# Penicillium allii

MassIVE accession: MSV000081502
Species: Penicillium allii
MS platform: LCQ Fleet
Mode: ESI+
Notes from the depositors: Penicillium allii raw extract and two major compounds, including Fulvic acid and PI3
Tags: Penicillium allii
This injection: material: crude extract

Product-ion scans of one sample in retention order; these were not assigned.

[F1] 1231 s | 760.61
Minor, ≤ 8 % at m/z 298.99, 373.15, 325.15, 341.22, 358.34, 267.09, 271.08, 223.11, 447.05, 240.97, 342.90, 372.36, 281.20, 297.23, 742.45.
Moderate, 8–33 % at m/z 285.06, 269.08, 445.21, 359.05.
Major, > 33 % at m/z 355.25, 371.15, 429.28.

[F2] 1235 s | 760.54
Minor, ≤ 8 % at m/z 298.92, 373.03, 267.12, 358.32, 325.13, 341.24, 241.01, 297.12, 271.10, 447.13, 281.26, 283.03, 342.96, 742.50, 503.20, 653.18, 223.19.
Moderate, 8–33 % at m/z 429.29, 269.11, 445.29, 359.02.
Major, > 33 % at m/z 355.24, 371.22, 285.05.

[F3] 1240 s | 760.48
Minor, ≤ 8 % at m/z 267.12, 298.88, 372.98, 325.05, 341.29, 271.12, 223.07, 297.21, 281.14, 358.22, 503.30, 447.23, 251.09, 241.02, 283.09.
Moderate, 8–33 % at m/z 285.01, 429.29, 269.09, 445.26, 358.93.
Major, > 33 % at m/z 355.27, 371.18.

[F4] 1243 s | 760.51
Minor, ≤ 8 % at m/z 267.12, 298.97, 325.06, 372.89, 271.16, 341.22, 241.08, 447.06, 339.17, 223.11, 503.18, 342.86.
Moderate, 8–33 % at m/z 429.26, 284.99, 269.08, 445.33, 358.91.
Major, > 33 % at m/z 355.18, 371.16.

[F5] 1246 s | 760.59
Minor, ≤ 8 % at m/z 298.97, 267.11, 341.15, 372.89, 325.22, 271.05, 446.96, 223.09, 342.90, 358.29, 339.30, 241.04, 281.10, 503.30.
Moderate, 8–33 % at m/z 285.13, 429.28, 269.06, 359.02, 445.23.
Major, > 33 % at m/z 355.22, 371.21.

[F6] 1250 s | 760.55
Minor, ≤ 8 % at m/z 267.13, 298.97, 341.16, 271.08, 325.19, 339.21, 343.05, 372.72, 447.03, 283.04, 222.97, 241.05, 297.13.
Moderate, 8–33 % at m/z 285.10, 429.30, 269.03, 358.85, 445.30.
Major, > 33 % at m/z 355.19, 371.15.

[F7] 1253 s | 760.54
Minor, ≤ 8 % at m/z 267.08, 325.10, 298.96, 341.12, 373.13, 241.06, 271.10, 223.12, 446.97, 358.31, 342.84, 281.12.
Moderate, 8–33 % at m/z 429.33, 269.01, 358.92, 445.33.
Major, > 33 % at m/z 355.26, 371.13, 285.12.

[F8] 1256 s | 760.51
Minor, ≤ 8 % at m/z 267.10, 298.95, 325.14, 373.11, 341.25, 271.11, 223.10, 241.03, 447.01, 339.28, 281.17, 342.76, 282.98, 372.47.
Moderate, 8–33 % at m/z 429.24, 285.03, 269.02, 358.98, 445.19.
Major, > 33 % at m/z 355.20, 371.18.

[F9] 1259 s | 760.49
Minor, ≤ 8 % at m/z 267.12, 325.17, 298.87, 341.13, 271.01, 447.03, 372.88, 297.06, 223.15, 241.00, 503.46, 342.78, 339.23, 281.18.
Moderate, 8–33 % at m/z 285.03, 269.10, 429.28, 358.86, 445.20.
Major, > 33 % at m/z 355.21, 371.23.

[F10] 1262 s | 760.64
Minor, ≤ 8 % at m/z 298.94, 267.16, 341.20, 373.02, 271.07, 223.12, 325.03, 447.04, 358.25, 240.97, 297.11, 281.08, 343.03, 339.22, 251.04.
Moderate, 8–33 % at m/z 285.13, 429.34, 269.09, 445.33, 358.99.
Major, > 33 % at m/z 355.26, 371.17.

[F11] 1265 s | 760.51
Minor, ≤ 8 % at m/z 267.14, 299.05, 341.23, 325.17, 271.07, 373.14, 240.99, 446.93, 297.00, 223.11, 339.15, 342.96.
Moderate, 8–33 % at m/z 429.33, 285.01, 269.01, 358.92, 445.31.
Major, > 33 % at m/z 355.27, 371.17.

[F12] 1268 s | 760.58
Minor, ≤ 8 % at m/z 267.11, 298.89, 325.16, 341.23, 372.97, 339.18, 271.05, 223.13, 281.26, 241.09, 447.02, 282.93.
Moderate, 8–33 % at m/z 429.21, 285.09, 269.04, 358.98, 445.22.
Major, > 33 % at m/z 355.21, 371.18.

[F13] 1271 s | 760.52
Minor, ≤ 8 % at m/z 299.03, 325.14, 267.14, 372.93, 341.25, 358.28, 271.04, 223.08, 447.06, 343.06, 342.27, 241.06, 339.25, 415.32.
Moderate, 8–33 % at m/z 285.07, 429.28, 269.01, 359.03, 445.29.
Major, > 33 % at m/z 355.17, 371.22.

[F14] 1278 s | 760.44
Minor, ≤ 8 % at m/z 298.86, 267.10, 325.16, 341.24, 373.09, 271.15, 223.15, 447.19, 339.23, 297.16, 241.04, 282.92, 281.17.
Moderate, 8–33 % at m/z 285.01, 429.20, 269.10, 358.89, 445.24.
Major, > 33 % at m/z 355.29, 371.19.

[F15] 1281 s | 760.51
Minor, ≤ 8 % at m/z 267.07, 299.01, 325.19, 372.90, 271.09, 341.16, 241.01, 447.05, 223.08, 339.24, 342.91.
Moderate, 8–33 % at m/z 285.09, 429.32, 269.11, 358.96, 445.28.
Major, > 33 % at m/z 355.29, 371.17.

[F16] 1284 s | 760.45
Minor, ≤ 8 % at m/z 299.06, 267.14, 325.13, 341.20, 271.07, 373.10, 241.03, 223.12, 342.87, 298.30, 503.36, 282.91, 446.57, 339.27, 242.96, 297.05.
Moderate, 8–33 % at m/z 429.31, 269.07, 358.93, 445.22.
Major, > 33 % at m/z 355.28, 371.19, 285.04.

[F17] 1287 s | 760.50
Minor, ≤ 8 % at m/z 298.93, 267.10, 358.47, 325.19, 373.05, 241.06, 271.07, 341.24, 503.23, 339.20, 447.08, 653.38, 281.14, 297.13.
Moderate, 8–33 % at m/z 285.15, 429.25, 269.12, 359.09, 445.30.
Major, > 33 % at m/z 355.21, 371.18.

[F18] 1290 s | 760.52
Minor, ≤ 8 % at m/z 267.13, 298.92, 341.26, 372.91, 325.15, 446.96, 241.03, 271.06, 223.11, 297.11, 281.19, 342.99.
Moderate, 8–33 % at m/z 429.21, 269.11, 285.04, 358.88, 445.23.
Major, > 33 % at m/z 355.30, 371.18.

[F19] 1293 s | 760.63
Minor, ≤ 8 % at m/z 267.07, 298.96, 325.13, 372.86, 341.19, 271.10, 446.98, 240.99, 223.08, 342.64, 339.24, 503.28.
Moderate, 8–33 % at m/z 285.12, 269.14, 429.21, 358.84, 445.20.
Major, > 33 % at m/z 355.23, 371.17.

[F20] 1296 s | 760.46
Minor, ≤ 8 % at m/z 267.11, 298.92, 325.15, 341.11, 372.80, 271.14, 241.03, 446.85, 297.17, 342.67, 339.16, 281.21, 223.09.
Moderate, 8–33 % at m/z 429.32, 285.12, 269.04, 358.89, 445.26.
Major, > 33 % at m/z 355.21, 371.26.

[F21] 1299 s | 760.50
Minor, ≤ 8 % at m/z 299.01, 267.10, 325.17, 373.18, 341.24, 271.07, 281.23, 223.12, 240.98, 339.10, 297.12, 372.51, 447.24, 343.11.
Moderate, 8–33 % at m/z 285.02, 429.21, 269.01, 358.97, 445.21.
Major, > 33 % at m/z 355.21, 371.16.

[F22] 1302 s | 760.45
Minor, ≤ 8 % at m/z 298.96, 325.15, 267.15, 341.23, 446.87, 241.04, 372.86, 342.78, 297.18, 223.03, 271.07, 283.00, 339.26.
Moderate, 8–33 % at m/z 285.12, 429.29, 269.10, 358.92, 445.24.
Major, > 33 % at m/z 355.19, 371.19.

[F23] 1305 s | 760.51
Minor, ≤ 8 % at m/z 298.96, 267.02, 325.19, 373.00, 271.06, 341.25, 223.13, 240.99, 296.98, 446.96, 339.20.
Moderate, 8–33 % at m/z 429.26, 285.07, 269.13, 358.90, 445.22.
Major, > 33 % at m/z 355.24, 371.18.

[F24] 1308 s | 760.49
Minor, ≤ 8 % at m/z 299.03, 325.17, 267.12, 373.10, 341.19, 271.05, 446.97, 241.07, 223.13, 339.20, 503.31, 342.94, 281.20.
Moderate, 8–33 % at m/z 429.29, 285.11, 269.01, 358.85, 445.28.
Major, > 33 % at m/z 355.28, 371.19.

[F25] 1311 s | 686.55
Minor, ≤ 8 % at m/z 298.89, 668.00, 372.93, 267.03, 358.79, 297.03, 271.11, 669.00, 447.13, 445.37, 241.04, 223.13, 281.17, 282.85.
Moderate, 8–33 % at m/z 269.08, 429.24, 285.08.
Major, > 33 % at m/z 355.26, 371.24.

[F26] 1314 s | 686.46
Minor, ≤ 8 % at m/z 299.00, 372.99, 358.91, 667.95, 267.03, 240.99, 297.09, 271.09, 223.12, 445.26, 339.20, 281.18, 669.00.
Moderate, 8–33 % at m/z 269.06, 429.24, 285.02.
Major, > 33 % at m/z 355.20, 371.18.

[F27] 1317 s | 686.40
Minor, ≤ 8 % at m/z 373.06, 299.01, 267.05, 445.32, 297.17, 271.05, 223.15, 669.02, 359.21, 241.03, 339.17, 668.04, 447.09, 224.99, 281.14, 358.52, 242.93.
Moderate, 8–33 % at m/z 269.11, 285.03, 429.32.
Major, > 33 % at m/z 355.17, 371.26.

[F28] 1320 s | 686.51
Minor, ≤ 8 % at m/z 372.90, 667.93, 299.05, 358.92, 445.22, 267.01, 297.16, 668.88, 446.99, 271.10, 241.04, 223.11.
Moderate, 8–33 % at m/z 269.09, 429.27, 285.11.
Major, > 33 % at m/z 355.22, 371.19.

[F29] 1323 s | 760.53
Minor, ≤ 8 % at m/z 267.17, 299.00, 325.06, 373.01, 341.10, 271.02, 447.03, 241.03, 223.11, 297.18, 339.20.
Moderate, 8–33 % at m/z 429.32, 269.02, 358.96, 445.28.
Major, > 33 % at m/z 355.24, 371.16, 285.03.

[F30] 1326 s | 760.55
Minor, ≤ 8 % at m/z 267.10, 298.98, 325.12, 271.14, 372.99, 447.07, 341.20, 240.93, 222.99, 339.12, 283.05, 281.12, 297.04.
Moderate, 8–33 % at m/z 285.00, 429.20, 268.98, 358.94, 445.29.
Major, > 33 % at m/z 355.21, 371.18.

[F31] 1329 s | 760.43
Minor, ≤ 8 % at m/z 298.92, 267.16, 325.07, 372.94, 271.06, 341.14, 281.20, 447.06, 222.99, 297.04, 339.19, 241.03.
Moderate, 8–33 % at m/z 269.12, 285.12, 429.23, 358.98, 445.32.
Major, > 33 % at m/z 355.22, 371.19.

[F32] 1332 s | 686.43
Minor, ≤ 8 % at m/z 667.96, 373.07, 299.12, 297.09, 358.92, 271.12, 267.07, 339.17, 447.06, 241.05, 445.31, 668.99, 223.10.
Moderate, 8–33 % at m/z 269.10, 429.33, 285.11.
Major, > 33 % at m/z 355.19, 371.18.

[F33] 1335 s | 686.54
Minor, ≤ 8 % at m/z 299.01, 373.01, 669.08, 271.02, 267.12, 223.11, 447.10, 241.01, 358.91, 445.12, 297.19, 431.28.
Moderate, 8–33 % at m/z 269.13, 285.09, 429.31, 667.96.
Major, > 33 % at m/z 355.26, 371.18.

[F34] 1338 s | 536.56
Minor, ≤ 8 % at m/z 415.23, 297.14, 238.98, 358.92, 283.19, 520.15.
Moderate, 8–33 % at m/z 281.19.
Major, > 33 % at m/z 519.22, 298.93, 503.25.

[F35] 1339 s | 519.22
Minor, ≤ 8 % at m/z 415.39, 322.04, 283.06, 358.76, 239.02.
Moderate, 8–33 % at m/z 281.07, 298.25.
Major, > 33 % at m/z 299.05, 503.35.

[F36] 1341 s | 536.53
Minor, ≤ 8 % at m/z 518.73, 415.25, 358.81, 297.01, 300.97, 282.98.
Moderate, 8–33 % at m/z 281.14.
Major, > 33 % at m/z 519.35, 298.90, 503.26.

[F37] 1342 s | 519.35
Minor, ≤ 8 % at m/z 415.32, 282.91, 238.86, 221.08, 359.07.
Moderate, 8–33 % at m/z 281.20.
Major, > 33 % at m/z 298.91, 503.22.

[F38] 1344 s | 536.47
Minor, ≤ 8 % at m/z 415.29, 297.14, 358.92, 221.10, 238.99.
Moderate, 8–33 % at m/z 281.13.
Major, > 33 % at m/z 519.23, 298.93, 503.32.

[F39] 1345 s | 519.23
Minor, ≤ 8 % at m/z 415.32, 283.08, 239.12, 358.90.
Moderate, 8–33 % at m/z 281.14.
Major, > 33 % at m/z 298.95, 503.30.

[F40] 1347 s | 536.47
Minor, ≤ 8 % at m/z 415.25, 297.11, 283.14, 359.04, 238.87.
Moderate, 8–33 % at m/z 281.21.
Major, > 33 % at m/z 519.21, 298.91, 503.23.
